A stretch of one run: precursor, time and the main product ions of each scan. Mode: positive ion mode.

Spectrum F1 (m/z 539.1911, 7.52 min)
- tall (>30%): 375.1078
- medium (5-30%): 137.0959 165.0913 342.0739 345.0609 359.0758 360.0835 376.1114
- short (<5%): 166.0943 374.0991 377.1132

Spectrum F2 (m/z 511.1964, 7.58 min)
- tall (>30%): 165.0911 213.0392 347.1127
- medium (5-30%): 137.0958 166.0945 198.0161 214.0416 348.1160
- short (<5%): 138.0991 161.0578 211.0224 212.0322

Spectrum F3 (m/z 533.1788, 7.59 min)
- tall (>30%): 218.9901 234.0130 353.0630 368.0867
- medium (5-30%): 219.9924 354.0662 369.0909
- short (<5%): 235.0172 237.0000 370.0946

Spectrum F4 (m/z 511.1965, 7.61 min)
- tall (>30%): 137.0962 165.0910 213.0395 347.1115
- medium (5-30%): 166.0941 214.0434 348.1175
- short (<5%): 109.1009 138.1008 161.0600 198.0162 211.0223 212.0294

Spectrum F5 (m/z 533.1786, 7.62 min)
- tall (>30%): 218.9897 234.0146 353.0639 368.0874
- medium (5-30%): 165.0895 219.9918 235.0172 354.0684 369.0899
- short (<5%): 236.9985 311.0491 370.0900

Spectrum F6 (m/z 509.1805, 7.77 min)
- tall (>30%): 345.0974
- medium (5-30%): 137.0954 165.0913 312.0625 315.0494 329.0652 330.0736 346.1002
- short (<5%): 166.0952 344.0905 347.1009

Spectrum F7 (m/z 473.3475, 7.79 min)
- tall (>30%): 473.3446
- medium (5-30%): 175.1501 191.1788 269.0964

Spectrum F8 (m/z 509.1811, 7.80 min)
- tall (>30%): 345.0966
- medium (5-30%): 137.0950 165.0907 312.0618 315.0484 329.0654 330.0704 346.0993
- short (<5%): 166.0925 313.0625 331.0745 344.0922 347.1008 467.3463

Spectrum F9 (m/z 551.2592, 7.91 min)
- tall (>30%): 387.1774 551.2605
- medium (5-30%): 137.0976 165.0900 388.1839 389.1913
- short (<5%): 187.0728 223.0976 385.1663 491.2719

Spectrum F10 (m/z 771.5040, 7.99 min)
- tall (>30%): 609.4545 610.4562 771.5051
- medium (5-30%): 109.0989 145.1040 157.1007 199.1431 306.2812 473.2885 535.4137 591.4413 611.4584

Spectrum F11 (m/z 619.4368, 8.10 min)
- tall (>30%): 477.9893 540.0064 558.0162 619.4381
- medium (5-30%): 289.9419 331.9536 351.9606 393.9696 413.9784 415.9729 455.9872 457.9831 475.9956 541.0071
- short (<5%): 353.9518 373.9673 395.9675 602.0296

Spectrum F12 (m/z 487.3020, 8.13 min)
- tall (>30%): 283.1179 485.2858 487.3070
- medium (5-30%): 265.1043 351.2202

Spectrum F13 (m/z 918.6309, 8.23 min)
- tall (>30%): 473.2873
- medium (5-30%): 211.0967 229.1076 230.1064 269.0981 467.3407 474.2870

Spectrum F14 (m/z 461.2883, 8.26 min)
- tall (>30%): 257.0989
- medium (5-30%): 258.1027 461.2889
- short (<5%): 121.1015

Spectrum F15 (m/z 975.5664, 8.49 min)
- tall (>30%): 205.1961 975.5643
- medium (5-30%): 149.1310 243.1236 306.1925 487.3055 510.3792 511.3817
- short (<5%): 206.1998 225.1103 333.2470 488.3065 509.3335 511.2995 515.3008

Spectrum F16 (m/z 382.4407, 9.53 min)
- tall (>30%): 382.4420
- medium (5-30%): 293.0789 323.0944

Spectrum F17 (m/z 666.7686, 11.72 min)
- tall (>30%): 666.7701
- medium (5-30%): 423.2633 621.9888

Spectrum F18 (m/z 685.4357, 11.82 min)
- tall (>30%): 685.4357

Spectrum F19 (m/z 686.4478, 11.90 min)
- tall (>30%): 686.4485
- short (<5%): 452.2901 670.7842 671.1122 671.4538

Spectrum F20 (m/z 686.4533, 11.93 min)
- tall (>30%): 686.4504
- medium (5-30%): 671.1127 683.4329
- short (<5%): 539.8484 670.7903 671.4537

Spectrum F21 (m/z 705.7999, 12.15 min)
- tall (>30%): 705.8000
- medium (5-30%): 690.1317 690.4623 691.1273

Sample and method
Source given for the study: food metagenome
Mass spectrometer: maXis
Run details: material: Tea_herbal; extract: ethanol-water (19:1); setting: solid material, frozen; food category: food_source_plant; method: C18 reverse phase UHPLC, ESI positive, Bruker maXis impact HD
Data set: GFOP - Food - Beverage - Data set 1
Keywords: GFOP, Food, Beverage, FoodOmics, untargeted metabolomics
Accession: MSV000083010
